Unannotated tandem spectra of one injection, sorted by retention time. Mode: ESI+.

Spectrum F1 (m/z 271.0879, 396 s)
MZ: 93.070, 103.054, 121.065, 91.054, 105.033, 77.039, 79.054, 149.059, 122.070, 104.056, 131.049, 95.051, 81.032, 106.038, 123.042, 80.059, 94.071
rel. int.: 100, 96, 87, 40, 39, 36, 18, 12, 8, 8, 6, 4, 4, 4, 4, 2, 2

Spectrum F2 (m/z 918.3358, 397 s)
MZ: 271.097, 468.187, 433.149, 253.084, 149.060, 272.101, 434.156, 469.187, 415.140, 254.089, 416.142, 131.051, 121.063, 103.053, 273.102
rel. int.: 100, 63, 40, 30, 17, 16, 14, 12, 9, 4, 4, 3, 3, 2, 2

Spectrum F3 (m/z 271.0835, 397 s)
MZ: 103.054, 121.064, 93.070, 91.055, 105.034, 77.039, 79.055, 149.059, 104.057, 94.072, 131.048, 122.068, 95.048, 81.035, 78.042
rel. int.: 100, 85, 76, 43, 41, 29, 15, 9, 8, 8, 6, 5, 3, 2, 2

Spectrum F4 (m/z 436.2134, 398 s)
MZ: 121.065, 93.068, 122.069, 135.117, 103.055, 149.058, 107.085, 150.064, 131.048, 273.078, 109.027, 94.072, 231.050, 105.031, 104.060, 274.077, 127.040, 97.071
rel. int.: 100, 53, 44, 40, 38, 38, 38, 32, 25, 18, 15, 15, 12, 12, 11, 10, 10, 10

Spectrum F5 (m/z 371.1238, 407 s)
MZ: 163.040, 85.028, 97.027, 209.079, 164.043, 69.034, 127.039, 145.026, 115.036, 81.032, 187.033
rel. int.: 100, 25, 11, 11, 11, 7, 7, 5, 4, 4, 4

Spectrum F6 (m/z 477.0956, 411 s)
MZ: 301.070, 302.073, 163.040, 173.057, 255.069, 301.205, 303.086, 297.082, 286.039, 323.143
rel. int.: 100, 20, 13, 6, 5, 5, 4, 3, 3, 3

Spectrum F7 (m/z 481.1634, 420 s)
MZ: 105.034, 267.082, 249.077, 197.080, 179.071, 127.041, 151.074, 109.028, 106.040, 215.092, 123.049, 163.040, 268.095, 97.031, 304.083, 153.124, 145.049, 303.090
rel. int.: 100, 72, 67, 46, 44, 17, 15, 15, 13, 13, 12, 9, 9, 9, 8, 8, 7, 7

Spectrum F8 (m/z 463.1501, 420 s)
MZ: 287.054, 105.034, 197.084, 179.069, 288.061, 267.095, 97.028, 172.045, 249.069, 109.042
rel. int.: 100, 25, 21, 10, 10, 9, 8, 7, 7, 6

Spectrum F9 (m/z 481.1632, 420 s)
MZ: 105.033, 267.087, 249.076, 197.082, 179.073, 109.027, 127.039, 145.048, 97.031, 163.032, 85.026, 123.042, 215.096, 106.034, 268.088, 445.142, 250.079, 180.079
rel. int.: 100, 63, 50, 34, 32, 11, 10, 10, 9, 9, 7, 6, 6, 6, 6, 6, 5, 5

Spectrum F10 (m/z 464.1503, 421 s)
MZ: 287.055, 288.059, 105.032, 197.080, 267.079, 249.078, 289.059, 286.014, 123.059
rel. int.: 100, 24, 21, 18, 5, 4, 4, 3, 3

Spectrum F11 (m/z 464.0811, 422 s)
MZ: 287.057, 288.061, 197.082, 105.031, 267.097, 163.042, 289.059, 249.104, 85.027, 179.072, 123.041, 121.066, 288.216, 135.120, 162.088
rel. int.: 100, 16, 14, 9, 5, 3, 3, 3, 3, 3, 3, 2, 2, 2, 2

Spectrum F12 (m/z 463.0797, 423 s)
MZ: 287.055, 288.059, 105.035, 197.081, 163.045
rel. int.: 100, 15, 3, 2, 2

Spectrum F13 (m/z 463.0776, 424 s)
MZ: 287.055, 463.084, 288.057, 197.084, 289.060, 105.033
rel. int.: 100, 30, 16, 3, 2, 2

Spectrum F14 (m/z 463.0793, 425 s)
MZ: 287.054, 288.057, 289.057
rel. int.: 100, 18, 2

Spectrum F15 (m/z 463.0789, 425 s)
MZ: 287.055, 288.058
rel. int.: 100, 15

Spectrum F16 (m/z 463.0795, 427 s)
MZ: 287.054, 288.059
rel. int.: 100, 17

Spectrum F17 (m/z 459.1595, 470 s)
MZ: 121.064, 149.061, 131.049, 103.054, 93.070, 150.059, 122.067, 91.053, 279.098, 85.031, 79.056, 104.055, 195.103, 127.040, 145.049, 151.068, 195.137, 105.074
rel. int.: 100, 67, 47, 40, 17, 10, 9, 5, 5, 5, 5, 5, 4, 3, 3, 3, 2, 2

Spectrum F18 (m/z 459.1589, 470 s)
MZ: 121.064, 149.060, 131.049, 103.054, 93.069, 122.067, 91.052, 150.063, 85.026, 132.051, 79.055, 279.105, 77.038, 127.042, 104.058, 297.111, 251.109, 81.032
rel. int.: 100, 81, 61, 56, 22, 11, 8, 7, 7, 7, 7, 6, 5, 4, 4, 3, 3, 3

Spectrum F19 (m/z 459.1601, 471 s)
MZ: 121.065, 149.060, 131.049, 103.054, 93.070, 122.065, 150.070, 91.054, 132.057, 104.061, 79.054, 297.118, 77.039, 279.105, 105.069, 127.038
rel. int.: 100, 69, 55, 52, 21, 8, 7, 5, 5, 4, 4, 4, 3, 3, 3, 2

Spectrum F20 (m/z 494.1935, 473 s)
MZ: 149.059, 131.048, 121.063, 279.101, 103.056, 93.072, 297.112, 122.070, 132.059, 280.113, 298.122, 163.073, 77.039, 99.047, 150.072, 177.064, 91.051
rel. int.: 100, 82, 46, 43, 23, 20, 10, 8, 8, 6, 5, 5, 5, 4, 4, 4, 4

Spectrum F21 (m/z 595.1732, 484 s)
MZ: 163.038, 325.085, 131.047, 164.043, 181.051, 307.084, 149.063, 253.088, 254.085, 165.046, 450.141, 307.023, 121.061, 308.053
rel. int.: 100, 18, 11, 10, 10, 6, 5, 5, 5, 4, 4, 4, 4, 3

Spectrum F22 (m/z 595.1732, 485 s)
MZ: 163.039, 325.092, 131.048, 164.040, 253.085, 307.081, 181.049, 105.033, 149.058, 326.097, 127.041
rel. int.: 100, 16, 16, 12, 7, 7, 7, 3, 3, 2, 2

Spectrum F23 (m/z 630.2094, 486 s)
MZ: 163.039, 325.087, 164.041, 253.086, 254.091, 181.050, 307.071, 131.047, 149.060, 135.039, 255.107, 299.188, 93.068
rel. int.: 100, 32, 18, 11, 7, 7, 5, 4, 4, 3, 3, 3, 3

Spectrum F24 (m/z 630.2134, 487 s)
MZ: 163.039, 325.095, 164.042, 131.049, 181.049, 253.087, 307.075, 149.059, 325.023, 111.042, 327.096, 254.083, 121.065
rel. int.: 100, 21, 12, 11, 9, 7, 7, 5, 4, 3, 3, 3, 3

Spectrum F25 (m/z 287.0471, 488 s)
MZ: 93.072, 153.014, 105.035, 123.065, 171.117, 177.123
rel. int.: 100, 51, 39, 31, 21, 20

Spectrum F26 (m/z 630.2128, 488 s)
MZ: 163.040, 325.096, 164.041, 181.048, 253.087, 307.076, 131.048, 308.075, 105.033, 149.060, 167.122, 163.121, 559.327, 181.139
rel. int.: 100, 17, 12, 12, 7, 6, 5, 4, 4, 4, 2, 2, 2, 2

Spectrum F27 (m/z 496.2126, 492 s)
MZ: 151.077, 133.065, 123.079, 105.070, 152.081, 169.083, 95.086, 313.128, 134.067, 149.062, 163.034, 124.085, 99.041, 323.187, 153.074
rel. int.: 100, 32, 21, 13, 13, 10, 4, 4, 4, 3, 3, 3, 3, 3, 3

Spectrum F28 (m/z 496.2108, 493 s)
MZ: 151.076, 123.080, 133.065, 105.071, 152.079, 169.088, 149.058, 313.123, 124.078, 163.043, 134.069, 179.092, 99.045, 91.051
rel. int.: 100, 20, 16, 13, 10, 8, 7, 5, 5, 3, 3, 3, 2, 2

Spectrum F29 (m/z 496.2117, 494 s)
MZ: 151.074, 133.065, 123.080, 105.071, 149.058, 152.080, 163.037, 134.068, 169.088, 95.086, 109.065, 81.069, 395.198, 382.422, 267.151, 131.051
rel. int.: 100, 38, 21, 12, 10, 6, 5, 5, 4, 3, 3, 2, 2, 2, 2, 2

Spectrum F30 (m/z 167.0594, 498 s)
MZ: 77.038, 91.054, 93.071, 121.065, 95.049, 81.036, 78.045, 103.056, 105.042, 95.078, 95.013, 92.059, 109.062, 65.038, 66.046, 79.054, 107.070, 119.048
rel. int.: 100, 87, 56, 26, 19, 14, 9, 8, 8, 8, 7, 6, 5, 4, 4, 4, 4, 3

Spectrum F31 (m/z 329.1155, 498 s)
MZ: 167.071, 121.065, 149.060, 93.070, 168.075, 85.029, 122.076, 69.033, 77.039, 127.035, 91.054, 150.065, 123.096, 107.047, 79.056, 141.076, 265.114, 97.066
rel. int.: 100, 73, 56, 34, 15, 8, 8, 7, 5, 5, 4, 4, 4, 4, 3, 3, 3, 3

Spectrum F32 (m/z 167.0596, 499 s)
MZ: 91.054, 77.039, 93.070, 121.064, 105.045, 81.033, 95.049, 78.043, 79.056, 92.059, 103.054, 131.045, 95.012, 107.049, 53.039, 94.073, 67.055, 149.057
rel. int.: 100, 92, 68, 19, 16, 15, 14, 9, 8, 8, 6, 4, 4, 4, 4, 3, 3, 3

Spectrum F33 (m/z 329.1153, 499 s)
MZ: 167.070, 121.065, 149.060, 93.070, 85.028, 168.072, 91.056, 69.034, 122.069, 77.040, 150.061, 94.072, 95.085, 97.066, 81.034, 127.039, 139.075, 107.049
rel. int.: 100, 75, 57, 41, 12, 11, 8, 7, 6, 5, 5, 5, 3, 3, 3, 3, 3, 3

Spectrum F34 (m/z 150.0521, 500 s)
MZ: 77.038, 91.054, 131.048, 78.044, 93.071, 121.065, 103.055, 81.033, 105.044, 95.049, 134.038, 92.057, 79.053, 65.040, 132.053, 95.012, 122.072, 106.042
rel. int.: 100, 87, 30, 21, 20, 14, 14, 11, 10, 10, 9, 6, 6, 5, 4, 4, 3, 3

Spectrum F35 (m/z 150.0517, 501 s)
MZ: 77.038, 91.055, 131.049, 121.065, 93.069, 78.044, 134.034, 81.033, 103.054, 105.044, 92.057, 95.049, 65.039, 79.054, 132.057, 107.046, 119.047
rel. int.: 100, 76, 24, 19, 16, 14, 14, 11, 10, 9, 9, 6, 6, 6, 3, 2, 2

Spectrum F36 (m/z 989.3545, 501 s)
MZ: 167.070, 329.122, 149.059, 330.126, 297.110, 168.077, 491.175, 311.115, 643.275
rel. int.: 100, 77, 20, 14, 10, 6, 6, 2, 2

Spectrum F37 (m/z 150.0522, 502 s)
MZ: 77.038, 91.054, 131.049, 121.063, 78.044, 93.069, 81.033, 134.035, 92.058, 95.050, 103.055, 79.052, 65.039, 105.044, 132.055, 53.038, 104.054, 95.016
rel. int.: 100, 73, 26, 24, 17, 16, 14, 12, 10, 10, 9, 8, 7, 6, 5, 3, 3, 2

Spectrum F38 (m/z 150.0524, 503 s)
MZ: 77.038, 91.054, 93.070, 131.049, 78.044, 103.053, 121.065, 81.033, 95.049, 105.043, 134.036, 92.057, 65.039, 79.054, 132.050, 95.015, 120.051
rel. int.: 100, 81, 22, 20, 18, 18, 17, 14, 12, 11, 11, 7, 7, 5, 4, 3, 3

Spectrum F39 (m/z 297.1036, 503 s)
MZ: 131.049, 121.066, 149.059, 103.054, 132.050, 104.056, 150.066
rel. int.: 100, 23, 22, 15, 11, 3, 3

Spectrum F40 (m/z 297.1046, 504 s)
MZ: 131.049, 149.059, 103.054, 121.065, 132.052, 150.059, 93.071, 122.068, 77.040
rel. int.: 100, 27, 21, 18, 9, 4, 4, 2, 2

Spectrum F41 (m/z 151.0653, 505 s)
MZ: 77.038, 91.054, 93.069, 92.059, 81.033, 121.062, 82.035, 131.050, 78.043, 149.064, 103.053, 65.036, 66.039, 95.046, 132.052, 79.051, 134.042, 94.041
rel. int.: 100, 58, 29, 15, 15, 13, 11, 11, 10, 10, 10, 8, 8, 7, 6, 6, 6, 5

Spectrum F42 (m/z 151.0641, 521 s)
MZ: 123.080, 108.056, 107.050, 77.039, 67.054, 121.064, 79.054, 91.056, 95.086, 122.071, 124.086, 80.025, 105.067, 103.054, 81.035, 123.124, 80.062, 95.050
rel. int.: 100, 91, 59, 24, 16, 16, 16, 13, 12, 10, 10, 10, 9, 9, 6, 5, 5, 5

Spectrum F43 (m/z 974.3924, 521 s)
MZ: 151.076, 133.065, 479.190, 496.218, 313.124, 331.138, 317.138, 480.196, 169.084, 134.069, 152.077, 497.219, 329.121, 299.125, 332.142, 314.136, 318.147, 295.111
rel. int.: 100, 82, 58, 34, 27, 26, 21, 16, 14, 12, 9, 8, 7, 6, 5, 5, 4, 3

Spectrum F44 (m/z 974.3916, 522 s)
MZ: 151.075, 133.065, 479.189, 313.128, 496.214, 331.139, 317.138, 480.194, 169.087, 152.079, 497.223, 134.068, 311.114, 314.132, 318.135, 123.078, 329.120, 332.145
rel. int.: 100, 85, 61, 28, 27, 26, 21, 17, 11, 8, 7, 6, 6, 5, 4, 4, 4, 4

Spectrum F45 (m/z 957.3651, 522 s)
MZ: 151.076, 133.065, 313.127, 169.085, 331.138, 152.077, 317.141, 134.068, 479.200, 314.130, 123.079, 311.112, 295.116, 480.190
rel. int.: 100, 79, 23, 13, 12, 8, 8, 6, 6, 4, 3, 3, 3, 2

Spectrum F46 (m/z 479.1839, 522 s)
MZ: 151.075, 133.063, 123.081, 152.077, 105.070, 149.061, 134.067, 81.069, 96.087, 277.114, 169.083, 449.055, 81.035
rel. int.: 100, 25, 19, 10, 10, 8, 6, 5, 5, 5, 5, 5, 4

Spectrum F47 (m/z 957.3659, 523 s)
MZ: 151.076, 133.065, 313.129, 169.086, 331.140, 152.079, 317.137, 134.068, 479.191, 311.109, 314.133, 123.080, 295.115
rel. int.: 100, 83, 21, 12, 10, 8, 7, 7, 6, 4, 4, 3, 3

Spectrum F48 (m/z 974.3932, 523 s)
MZ: 151.075, 133.065, 479.192, 496.218, 331.137, 313.128, 317.137, 480.193, 169.085, 152.078, 497.220, 134.069, 311.112, 314.129, 329.126, 332.138, 299.128, 318.142
rel. int.: 100, 92, 59, 27, 25, 25, 16, 15, 11, 10, 9, 7, 5, 4, 4, 4, 4, 3

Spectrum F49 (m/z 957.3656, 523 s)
MZ: 151.075, 133.065, 313.128, 169.087, 331.139, 152.078, 317.137, 134.068, 479.192, 311.108, 314.132, 123.080, 332.145, 149.059, 105.069, 299.126
rel. int.: 100, 85, 22, 13, 12, 9, 9, 7, 6, 4, 3, 3, 3, 2, 2, 2

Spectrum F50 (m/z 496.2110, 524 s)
MZ: 151.075, 133.065, 123.081, 105.069, 152.081, 149.060, 169.084, 95.083, 295.120, 134.069
rel. int.: 100, 44, 23, 19, 8, 7, 4, 3, 3, 3

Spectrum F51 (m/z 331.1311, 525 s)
MZ: 95.085, 151.075, 123.080, 105.069, 169.083, 85.027, 91.053, 109.065, 81.032, 107.082, 81.072, 93.069, 106.071, 109.027, 133.063, 152.078, 69.035, 127.042
rel. int.: 100, 90, 70, 68, 32, 28, 19, 18, 17, 15, 13, 13, 12, 12, 11, 11, 9, 9

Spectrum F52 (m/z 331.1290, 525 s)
MZ: 151.075, 95.086, 123.080, 105.070, 91.053, 109.065, 69.033, 81.069, 169.086, 127.038, 81.035, 133.066, 85.029, 149.058, 121.063, 99.045, 107.085, 152.077
rel. int.: 100, 66, 58, 52, 29, 24, 22, 22, 19, 17, 13, 13, 10, 10, 8, 8, 8, 7

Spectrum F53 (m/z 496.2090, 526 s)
MZ: 151.076, 133.065, 123.081, 105.070, 149.059, 152.080, 169.086, 134.070, 95.087, 107.050
rel. int.: 100, 46, 20, 14, 7, 7, 7, 2, 2, 2

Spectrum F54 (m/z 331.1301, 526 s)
MZ: 151.075, 105.069, 95.086, 123.080, 69.033, 109.065, 85.027, 91.056, 169.085, 81.034, 107.085, 81.072, 79.051, 127.041, 152.081, 139.074, 149.061, 96.089
rel. int.: 100, 97, 76, 70, 31, 27, 27, 26, 21, 19, 16, 15, 11, 10, 10, 10, 9, 9

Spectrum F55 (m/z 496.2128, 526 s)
MZ: 151.076, 133.065, 123.081, 105.070, 152.081, 149.060, 134.070, 169.086, 124.083, 107.044, 313.118
rel. int.: 100, 50, 22, 12, 11, 6, 5, 3, 3, 2, 2

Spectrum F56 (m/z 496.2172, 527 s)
MZ: 151.075, 133.065, 123.080, 105.071, 152.078, 149.061, 169.085, 134.066, 95.086
rel. int.: 100, 36, 20, 14, 10, 5, 5, 4, 2

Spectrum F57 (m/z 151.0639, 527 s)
MZ: 123.080, 107.049, 108.057, 79.054, 67.054, 121.066, 77.038, 105.069, 124.083, 103.057, 95.084, 122.074, 91.055, 80.027, 109.060, 81.033, 94.039, 81.068
rel. int.: 100, 96, 73, 26, 24, 16, 15, 13, 13, 13, 11, 11, 8, 7, 6, 6, 6, 5

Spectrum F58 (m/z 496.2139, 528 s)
MZ: 151.075, 133.065, 123.080, 105.070, 152.080, 149.061, 169.087, 134.068, 106.074, 313.128
rel. int.: 100, 44, 18, 12, 12, 6, 4, 4, 3, 3

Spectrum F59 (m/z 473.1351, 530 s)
MZ: 163.040, 149.061, 164.042, 307.077, 131.050, 311.091, 181.049, 123.045, 283.101, 135.044, 325.096, 147.047, 265.086, 127.072, 308.085, 145.069, 175.029
rel. int.: 100, 20, 13, 9, 8, 8, 6, 5, 5, 4, 3, 3, 3, 3, 2, 2, 2

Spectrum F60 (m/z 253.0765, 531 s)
MZ: 131.048, 99.043, 132.052, 105.035, 175.142, 119.095, 119.020, 71.046
rel. int.: 100, 24, 11, 8, 8, 8, 6, 5

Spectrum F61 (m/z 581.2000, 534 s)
MZ: 131.049, 149.060, 173.043, 253.086, 293.101, 127.039, 132.048, 105.034, 133.066, 254.081, 174.080, 311.119
rel. int.: 100, 37, 31, 30, 14, 12, 10, 9, 8, 8, 7, 5

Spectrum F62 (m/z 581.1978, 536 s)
MZ: 131.049, 149.058, 253.086, 132.054, 173.055, 121.061, 293.105, 127.039, 105.035, 93.065, 254.083, 191.057, 150.060, 190.078, 299.226, 294.101, 443.148, 159.038
rel. int.: 100, 34, 25, 17, 11, 9, 9, 6, 6, 6, 5, 5, 4, 4, 4, 4, 3, 3

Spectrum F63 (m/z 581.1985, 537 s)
MZ: 131.049, 149.061, 253.090, 173.044, 293.100, 279.097, 191.055, 105.068, 294.098, 132.049, 127.034, 254.088, 99.046, 271.202, 255.089, 185.093, 131.103, 69.032
rel. int.: 100, 25, 18, 14, 8, 7, 7, 6, 5, 5, 4, 4, 4, 4, 4, 4, 4, 3

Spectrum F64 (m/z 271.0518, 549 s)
MZ: 153.024, 121.067, 105.033, 103.053, 91.063, 145.117, 161.108, 197.067, 154.087, 93.080, 122.077, 77.037, 123.078, 158.110
rel. int.: 100, 59, 52, 46, 43, 42, 42, 34, 31, 28, 27, 27, 27, 27

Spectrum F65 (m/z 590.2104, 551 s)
MZ: 149.060, 271.098, 121.062, 105.033, 150.061, 93.070, 146.045, 311.108, 429.201, 122.066, 272.106, 239.162, 270.115, 471.244
rel. int.: 100, 28, 21, 17, 12, 8, 6, 5, 5, 5, 4, 4, 4, 4

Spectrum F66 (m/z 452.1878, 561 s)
MZ: 133.064, 255.101, 105.033, 134.071, 256.104, 105.070, 255.175, 267.189, 209.136, 151.080, 193.111, 297.112, 261.113
rel. int.: 100, 28, 28, 10, 8, 7, 7, 6, 5, 5, 5, 5, 4

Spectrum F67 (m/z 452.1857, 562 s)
MZ: 133.066, 105.034, 255.101, 256.107, 134.072, 124.077, 151.076, 289.251, 152.079, 151.100
rel. int.: 100, 35, 14, 7, 5, 4, 4, 4, 4, 3

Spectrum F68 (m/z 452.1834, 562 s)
MZ: 133.067, 105.034, 255.103, 105.068, 134.067, 256.109, 151.078, 123.043, 271.249, 106.037, 145.051, 435.233, 97.025
rel. int.: 100, 47, 34, 17, 15, 8, 5, 4, 4, 4, 4, 4, 3

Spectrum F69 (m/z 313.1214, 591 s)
MZ: 151.075, 105.071, 133.065, 95.088, 152.077, 123.080, 107.087, 109.067, 119.053, 106.057, 79.052
rel. int.: 100, 27, 18, 18, 10, 9, 8, 6, 6, 4, 4

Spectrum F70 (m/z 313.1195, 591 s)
MZ: 151.075, 105.070, 133.061, 95.084, 152.078, 91.054, 107.085, 79.055, 109.072, 149.061, 123.081, 213.126, 93.074, 124.084
rel. int.: 100, 30, 15, 12, 12, 10, 9, 7, 6, 5, 5, 5, 4, 4

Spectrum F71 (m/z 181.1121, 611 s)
MZ: 107.085, 135.117, 93.070, 121.100, 79.054, 91.054, 95.086, 163.110, 145.104, 81.071, 77.038, 69.071, 105.068, 121.063, 119.084, 67.055, 107.047, 97.067
rel. int.: 100, 82, 67, 52, 46, 45, 28, 26, 26, 22, 21, 20, 16, 16, 15, 13, 12, 11

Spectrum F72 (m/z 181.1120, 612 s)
MZ: 93.068, 107.085, 135.118, 79.053, 121.102, 95.084, 81.069, 91.054, 121.063, 105.069, 69.070, 163.112, 119.088, 136.119, 111.080, 67.053, 139.077, 117.068
rel. int.: 100, 86, 68, 40, 37, 36, 30, 26, 24, 23, 22, 17, 12, 12, 11, 11, 10, 10

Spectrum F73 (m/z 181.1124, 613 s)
MZ: 135.116, 93.070, 107.085, 121.100, 95.085, 91.056, 105.069, 119.086, 163.110, 81.069, 79.055, 121.063, 77.041, 108.087, 94.071, 117.070, 145.102, 164.116
rel. int.: 100, 98, 96, 60, 44, 42, 39, 32, 29, 28, 27, 20, 18, 16, 15, 15, 14, 13

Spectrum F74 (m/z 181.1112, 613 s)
MZ: 107.085, 93.069, 135.118, 121.098, 79.054, 163.112, 95.084, 91.057, 105.069, 81.070, 121.068, 145.099, 139.073, 109.101, 119.083, 111.045, 69.070, 77.036
rel. int.: 100, 71, 65, 48, 44, 41, 38, 27, 26, 25, 23, 20, 20, 19, 19, 16, 12, 12

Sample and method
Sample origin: Eremophila verticillata
Instrument: micrOTOF-Q II
Sample: setting: southwestern temperate; phylogenetic clade: h3; material: leaf extract
Project: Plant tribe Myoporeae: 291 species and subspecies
